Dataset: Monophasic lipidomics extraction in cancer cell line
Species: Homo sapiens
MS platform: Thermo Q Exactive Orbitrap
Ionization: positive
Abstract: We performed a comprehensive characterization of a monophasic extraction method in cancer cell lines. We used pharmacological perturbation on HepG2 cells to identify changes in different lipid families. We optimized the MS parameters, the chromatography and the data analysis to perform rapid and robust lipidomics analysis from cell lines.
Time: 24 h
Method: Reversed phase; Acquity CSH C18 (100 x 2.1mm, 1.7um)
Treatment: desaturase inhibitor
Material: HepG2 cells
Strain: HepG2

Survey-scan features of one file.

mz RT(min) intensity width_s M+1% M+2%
285.095 1.34 4.8e5 11 18 -
268.264 1.35 2.5e5 9 21 -
426.262 1.35 2.3e5 8 28 -
620.438 1.36 5.0e5 9 - -
664.465 1.36 4.3e5 10 37 10
316.322 1.36 2.7e5 10 20 -
616.776 1.37 5.1e5 93 - -
576.412 1.38 5.4e5 9 34 7
399.251 1.38 2.4e5 9 - -
568.341 1.39 6.9e5 8 33 7
494.325 1.40 3.2e6 11 28 5
398.327 1.41 4.5e5 9 29 -
526.294 1.43 2.9e5 10 29 -
452.314 1.43 2.6e5 9 27 -
488.359 1.43 5.1e5 9 29 -
532.386 1.43 5.1e5 9 31 7
444.333 1.46 4.9e5 9 27 -
544.341 1.47 4.3e5 9 32 -
452.278 1.48 3.9e5 9 25 -
427.069 1.48 5.9e5 8 32 25
417.337 1.48 2.2e5 9 - -
411.094 1.49 4.2e5 9 30 18
389.113 1.51 5.8e5 9 - -
502.294 1.51 3.8e5 10 28 -
318.301 1.52 8.2e5 8 21 -
497.294 1.52 2.4e5 8 - -
253.105 1.53 5.3e5 8 17 -
520.341 1.54 1.0e6 14 28 5
482.325 1.54 9.0e5 8 26 5
332.332 1.58 6.8e5 9 25 -
570.357 1.58 4.7e5 9 35 -
581.310 1.58 2.4e5 9 32 -
766.532 1.61 3.1e5 11 47 14
311.180 1.62 3.4e5 17 31 -
300.290 1.63 4.6e6 9 20 2
722.506 1.64 3.9e5 10 42 -
478.294 1.64 2.3e5 12 - -
466.330 1.67 9.7e5 9 25 5
508.341 1.67 5.4e5 9 29 6
678.480 1.67 3.9e5 10 41 11
528.755 1.69 2.7e5 97 - -
730.719 1.69 2.6e5 281 - -
491.362 1.71 3.5e5 8 35 -
590.427 1.72 3.7e5 10 34 -
634.454 1.73 3.5e5 10 42 9
546.356 1.77 5.8e5 18 33 7
546.401 1.78 2.6e5 10 35 -
502.374 1.79 3.5e5 10 33 -
458.348 1.82 4.7e5 9 29 -
326.378 1.82 3.6e5 10 25 -
302.306 1.83 2.7e6 9 19 2
284.295 1.84 3.5e5 9 - -
408.324 1.85 3.3e5 8 - -
400.342 1.86 5.3e6 9 26 3
616.298 1.87 2.4e5 7 30 -
534.296 1.88 1.0e6 7 31 9
991.673 1.88 5.4e5 7 - -
638.281 1.89 3.1e5 7 29 -
518.322 1.89 2.4e6 8 27 7
300.290 1.89 7.6e5 8 18 -
736.257 1.89 2.7e5 7 27 -
504.309 1.89 2.5e5 14 43 -
992.674 1.90 2.9e5 7 37 -
702.537 1.92 2.4e5 16 42 -
496.371 1.95 3.7e5 5 - -
433.332 1.95 6.7e5 8 - -
329.006 1.95 4.2e5 347 - -
415.321 1.95 3.7e5 8 27 -
658.511 1.95 3.3e5 18 - -
476.276 1.96 1.0e6 8 24 -
596.235 1.96 2.5e5 8 25 -
492.250 1.97 2.5e5 8 26 -
436.283 1.97 2.4e5 8 26 -
434.340 1.98 1.1e6 10 25 -
614.484 1.99 4.0e5 19 - -
426.358 2.01 1.6e6 9 27 4
706.453 2.02 2.2e5 10 44 19
544.338 2.03 4.3e5 9 32 -
570.458 2.06 4.7e5 21 32 -
526.432 2.07 5.0e5 243 31 -
530.348 2.09 5.5e5 9 - -
516.333 2.09 2.5e5 8 34 -
316.321 2.09 2.3e5 8 - -
502.317 2.10 2.8e6 9 33 -
485.290 2.10 2.3e6 9 32 7
573.399 2.10 7.2e5 9 - -
598.350 2.10 3.6e5 9 36 -
587.414 2.10 2.2e5 9 23 -
529.328 2.11 4.5e5 9 31 -
523.246 2.12 3.9e5 9 - -
512.416 2.12 2.5e5 281 29 -
572.395 2.13 1.9e6 9 - -
586.411 2.13 5.6e5 9 - -
438.380 2.13 5.0e5 271 - -
556.442 2.13 2.2e5 282 - -
544.364 2.13 2.2e5 9 40 -
622.250 2.13 2.4e5 8 30 -
502.292 2.14 8.4e5 8 - -
482.406 2.14 5.1e5 271 29 -
480.344 2.15 1.7e6 8 27 5
583.325 2.15 1.1e6 7 28 6
468.390 2.15 2.7e5 275 25 -
518.265 2.15 2.2e5 8 - -
623.317 2.15 4.6e5 7 28 -
601.336 2.17 9.0e5 8 31 7
538.351 2.17 3.0e5 8 33 -
394.353 2.17 3.0e5 28 24 -
579.390 2.18 2.5e5 9 - -
371.102 2.20 1.6e6 9 30 17
501.087 2.20 7.9e5 9 38 30
322.078 2.20 6.2e5 9 - -
299.062 2.20 5.1e5 9 - -
446.121 2.20 4.4e5 9 - -
447.117 2.20 2.5e5 9 32 -
480.158 2.21 2.8e6 9 41 25
297.083 2.21 7.3e5 9 20 15
341.109 2.21 6.7e5 9 - -
355.070 2.21 5.0e5 9 28 17
463.131 2.21 2.2e6 9 41 24
281.051 2.21 2.9e5 9 - -
445.121 2.22 1.1e6 9 - -
485.113 2.23 8.3e5 9 40 -
248.059 2.23 2.7e5 8 - -
526.315 2.25 1.2e6 9 27 5
548.372 2.28 4.5e5 12 32 -
529.358 2.28 4.3e5 8 35 -
506.362 2.28 2.7e5 15 - -
510.356 2.30 2.2e6 8 27 6
352.322 2.32 2.4e5 11 25 -
493.378 2.38 4.0e5 7 27 -
468.310 2.42 6.0e5 8 24 6
536.372 2.46 3.8e5 9 30 -
610.759 2.48 3.4e5 269 - -
490.800 2.48 4.3e5 239 - -
411.867 2.51 3.5e5 195 - -
392.822 2.51 3.7e5 199 - -
291.907 2.52 2.4e5 180 - -
433.332 2.52 2.2e5 7 29 -
746.486 2.57 1.4e6 9 46 13
751.440 2.57 2.8e5 9 47 14
524.372 2.58 1.8e6 8 29 6
332.934 2.58 5.0e5 186 - -
767.415 2.58 2.6e5 8 44 16
588.778 2.59 2.6e5 247 - -
708.734 2.66 2.5e5 293 - -
482.325 2.73 1.7e6 7 27 5
512.781 2.73 4.8e5 243 - -
679.418 2.73 2.4e5 7 43 -
695.393 2.74 4.5e5 8 41 13
676.471 2.74 2.3e5 7 19 -
674.464 2.76 2.2e6 8 45 -
436.355 2.76 8.8e5 8 26 -
428.374 2.77 4.5e6 8 28 4
1049.077 2.78 2.3e5 86 - -
546.353 2.80 8.3e5 7 31 -
408.293 2.82 1.0e6 7 27 4
326.306 2.86 3.2e5 7 22 -
383.331 2.90 2.7e5 9 - -
269.227 2.91 2.7e6 7 22 2
286.229 2.91 8.2e5 7 - -
255.211 2.91 2.2e5 7 23 -
963.642 2.93 3.3e5 6 - -
842.202 2.93 3.0e5 7 - -
722.243 2.93 2.9e5 7 28 -
550.387 2.94 2.9e6 7 32 6
526.289 2.94 4.3e5 7 26 -
716.226 2.94 4.3e5 8 27 -
327.008 2.94 4.2e5 399 - -
324.217 2.94 3.1e5 190 - -
744.225 2.94 2.9e5 8 - -
858.171 2.94 2.3e5 8 28 -
504.306 2.95 2.9e6 7 26 4
624.266 2.95 7.1e5 7 26 6
520.281 2.95 4.8e5 7 28 -
464.314 2.96 3.8e5 7 25 -
836.185 2.96 3.1e5 7 25 -
341.305 2.96 2.7e5 7 24 -
411.290 3.02 6.7e5 7 29 -
313.274 3.06 3.1e5 7 21 -
354.337 3.07 2.2e5 7 23 -
508.341 3.08 5.9e5 7 27 5
540.448 3.13 2.3e5 213 31 -
538.388 3.15 4.0e5 7 29 -
508.377 3.17 1.8e6 7 31 5
496.421 3.19 2.6e5 220 - -
585.271 3.21 4.2e5 7 - -
356.070 3.23 4.1e5 7 - -
568.192 3.23 3.8e5 7 48 31
582.208 3.24 3.5e5 7 55 34
357.067 3.24 2.4e5 7 - -
559.132 3.25 9.2e5 7 49 34
537.150 3.25 1.3e6 7 51 31
519.140 3.25 6.7e5 7 46 28
581.187 3.25 4.4e5 7 45 32
355.070 3.26 1.5e6 7 - -
575.106 3.26 8.2e5 7 50 40
445.121 3.26 2.8e5 7 38 24
686.750 3.26 2.6e5 275 - -
452.395 3.26 2.5e5 195 27 -
430.862 3.26 8.2e5 256 - -
415.128 3.26 4.9e5 7 31 17
372.348 3.31 3.4e5 7 26 -
538.388 3.39 2.4e5 7 34 -
372.348 3.56 3.0e5 7 23 -
415.321 3.61 4.1e6 7 31 4
397.311 3.61 6.0e5 7 31 -
328.321 3.85 4.1e5 6 24 -
474.314 3.87 1.0e6 5 32 4
373.912 3.87 1.0e6 283 - -
561.419 3.88 1.1e6 6 38 7
575.435 3.88 7.5e5 5 36 7
440.353 3.94 2.3e5 6 38 -
399.326 3.94 2.4e6 7 29 4
550.822 3.98 4.1e5 191 - -
648.799 3.98 2.5e5 134 - -
768.758 3.98 2.2e5 187 - -
552.404 3.99 1.2e6 6 31 7
367.336 4.05 2.4e6 7 29 -
655.545 4.05 8.8e5 5 44 -
669.561 4.05 6.0e5 5 44 10
641.530 4.05 4.7e5 6 42 10
511.284 4.05 2.5e5 5 36 -
369.352 4.05 1.5e6 5 29 4
631.243 4.06 2.3e5 5 33 -
578.419 4.07 2.8e5 6 34 -
575.480 4.10 5.5e5 7 37 10
510.357 4.13 4.7e5 6 29 -
401.342 4.21 2.2e5 5 32 -
950.600 4.24 2.9e5 4 58 19
310.311 4.25 3.1e5 6 23 -
584.443 4.25 2.6e5 10 41 16
297.917 4.25 2.6e5 284 - -
332.885 4.34 3.3e5 271 - -
904.683 4.34 2.8e5 200 - -
371.101 4.35 1.8e6 4 28 17
655.205 4.35 1.1e6 5 44 31
445.120 4.35 7.9e5 5 37 26
611.169 4.35 7.2e5 4 49 42
355.070 4.35 6.9e5 5 27 16
593.158 4.35 4.3e5 4 - -
415.128 4.35 2.8e5 4 34 17
629.141 4.35 2.2e5 4 40 22
649.123 4.36 9.9e5 5 60 49
633.149 4.36 8.9e5 5 53 40
656.226 4.36 4.5e5 4 54 41
642.210 4.36 4.2e5 5 60 42
594.159 4.36 2.8e5 4 - -
401.341 4.38 2.9e6 5 29 5
536.408 4.38 6.7e5 5 33 -
628.153 4.38 2.6e5 5 - -
474.826 4.40 1.3e6 219 - -
354.867 4.40 6.2e5 263 - -
395.894 4.40 5.9e5 270 - -
275.935 4.40 2.9e5 287 - -
316.961 4.40 2.7e5 289 - -
878.579 4.45 1.1e6 4 56 19
538.424 4.52 3.1e5 5 33 -
385.347 4.53 2.9e5 5 35 -
401.342 4.58 4.7e5 4 32 -
354.285 4.61 1.3e6 383 - -
494.361 4.61 7.8e5 5 29 -
429.240 4.64 4.2e6 4 27 7
436.342 4.64 3.7e6 5 28 5
450.358 4.64 2.3e6 5 29 4
435.322 4.64 2.1e6 5 30 5
422.326 4.64 1.4e6 5 25 -
806.709 4.64 2.6e5 275 - -
828.694 4.64 2.5e5 303 - -
464.374 4.65 1.4e6 5 32 6
454.293 4.65 1.2e6 4 28 4
670.781 4.65 8.2e5 197 - -
691.418 4.65 7.5e5 5 45 11
798.588 4.65 6.4e5 4 51 14
504.343 4.65 6.2e5 5 37 12
819.517 4.65 3.9e5 4 67 17
926.667 4.65 2.9e5 198 - -
790.740 4.66 4.7e5 197 - -
1024.642 4.66 3.1e5 196 - -
1002.660 4.66 2.5e5 196 - -
784.723 4.66 2.3e5 200 - -
426.395 4.72 2.2e5 155 - -
1038.653 4.73 8.9e5 5 65 22
371.316 4.74 3.7e5 5 24 -
452.844 4.76 1.3e6 275 - -
568.193 4.77 3.7e5 4 47 29
584.443 4.80 9.8e5 8 41 10
448.392 4.81 3.8e6 5 33 6
430.381 4.81 3.1e6 5 33 6
490.426 4.81 3.1e5 5 40 -
429.373 4.82 5.0e5 6 - -
535.497 4.82 2.3e5 6 36 -
1022.659 4.85 5.7e5 5 66 -
950.637 4.86 3.9e5 4 62 22
478.179 4.90 4.8e5 4 41 22
371.102 4.90 2.5e5 4 29 20
376.849 4.92 3.5e5 221 - -
966.632 4.94 8.3e5 4 59 20
560.424 5.04 3.0e5 6 36 -
538.146 5.06 7.5e5 4 46 29
521.119 5.06 2.8e5 4 51 28
950.637 5.08 6.6e5 6 59 24
580.435 5.15 4.0e5 5 31 -
387.363 5.19 3.4e5 4 30 -
606.451 5.19 3.2e5 5 35 -
594.786 5.26 6.9e5 209 - -
367.336 5.30 7.4e5 5 27 -
1141.685 5.32 3.8e5 4 66 22
538.387 5.33 3.9e5 4 35 -
812.722 5.34 4.3e5 207 - -
834.706 5.34 2.6e5 195 - -
707.168 5.35 9.0e5 4 67 51
572.804 5.35 8.6e5 265 - -
685.186 5.35 2.9e5 3 54 60
730.249 5.35 2.7e5 4 - -
703.265 5.35 2.7e5 3 69 31
1092.698 5.35 2.6e5 3 81 24
729.223 5.36 2.5e6 4 54 46
723.142 5.36 1.1e6 4 68 58
716.228 5.36 6.1e5 4 69 48
445.120 5.36 6.0e5 4 40 19
371.101 5.36 5.1e5 4 23 13
667.177 5.36 4.6e5 4 59 50
355.070 5.36 2.9e5 4 - -
732.246 5.36 2.2e5 3 44 -
888.717 5.37 2.6e5 194 - -
910.699 5.38 3.4e5 195 - -
546.408 5.38 2.3e5 74 - -
692.763 5.38 5.7e5 200 - -
628.195 5.38 3.2e5 5 - -
932.682 5.38 2.6e5 194 - -
675.677 5.39 3.6e5 4 51 -
1030.659 5.39 2.3e5 175 - -
338.342 5.39 4.3e6 6 24 3
647.513 5.39 2.0e6 5 39 9
301.141 5.40 2.0e6 340 19 -
772.549 5.40 2.9e5 4 44 -
1072.672 5.40 2.7e5 3 64 24
355.289 5.40 2.7e5 380 - -
884.545 5.43 3.4e6 4 56 18
889.500 5.43 2.1e6 4 58 18
385.274 5.43 5.6e5 4 32 -
911.482 5.43 3.3e5 4 57 -
867.518 5.43 2.9e5 3 52 18
905.474 5.43 2.7e5 4 53 26
424.364 5.44 3.1e5 351 - -
1011.618 5.51 1.9e6 4 69 25
1027.591 5.51 1.0e6 4 65 28
1076.740 5.51 7.2e5 4 72 28
1090.756 5.52 4.1e5 4 71 24
810.529 5.52 4.1e5 11 52 15
506.421 5.53 7.7e5 28 36 7
776.580 5.53 3.2e5 5 49 16
815.485 5.53 2.7e5 6 48 -
714.746 5.54 3.6e5 198 - -
564.440 5.54 3.0e5 5 40 -
419.316 5.54 2.2e6 26 28 5
1004.647 5.56 4.1e5 6 68 -
650.477 5.57 2.0e6 5 38 9
673.529 5.57 1.9e6 4 41 9
1020.681 5.58 2.6e5 3 59 -
458.862 5.61 2.7e5 132 - -
441.298 5.62 3.7e5 26 27 -
566.456 5.68 8.0e5 5 34 8
454.426 5.70 6.3e5 92 31 -
541.531 5.70 2.3e5 92 - -
520.437 5.72 4.3e5 38 36 -
798.565 5.76 2.5e5 8 46 -
948.652 5.77 2.4e5 170 - -
955.570 5.77 7.1e5 3 61 30
939.596 5.77 5.8e5 3 60 22
649.529 5.77 5.1e5 5 41 -
1018.736 5.77 4.3e5 3 62 23
862.560 5.78 1.8e6 4 54 15
867.516 5.78 1.0e6 4 53 16
1004.720 5.78 6.4e5 3 68 25
522.393 5.78 3.1e5 5 32 -
1155.702 5.81 3.3e5 4 67 26
642.211 5.81 4.9e5 4 54 40
932.628 5.82 2.5e5 4 76 -
382.324 5.86 3.0e5 5 - -
836.545 5.88 3.4e5 9 48 16
363.305 5.89 3.3e5 4 32 -
381.316 5.89 2.6e5 5 - -
433.332 5.91 4.9e5 23 - -
664.492 5.91 2.9e5 5 41 -
480.844 5.92 4.7e5 196 - -
514.483 5.93 3.7e5 60 - -
444.405 5.93 3.6e5 60 - -
661.529 5.94 2.9e6 4 38 9
427.378 5.95 6.0e5 66 27 -
886.558 5.99 2.4e5 4 51 21
552.198 6.00 1.5e6 4 50 31
798.565 6.03 3.8e5 4 50 -
776.580 6.04 3.4e5 4 45 15
774.565 6.04 3.4e5 4 47 -
383.331 6.04 8.0e5 5 32 -
719.571 6.04 6.9e5 5 43 12
360.884 6.04 4.3e5 197 - -
382.324 6.04 4.3e5 4 - -
698.780 6.04 2.4e5 178 - -
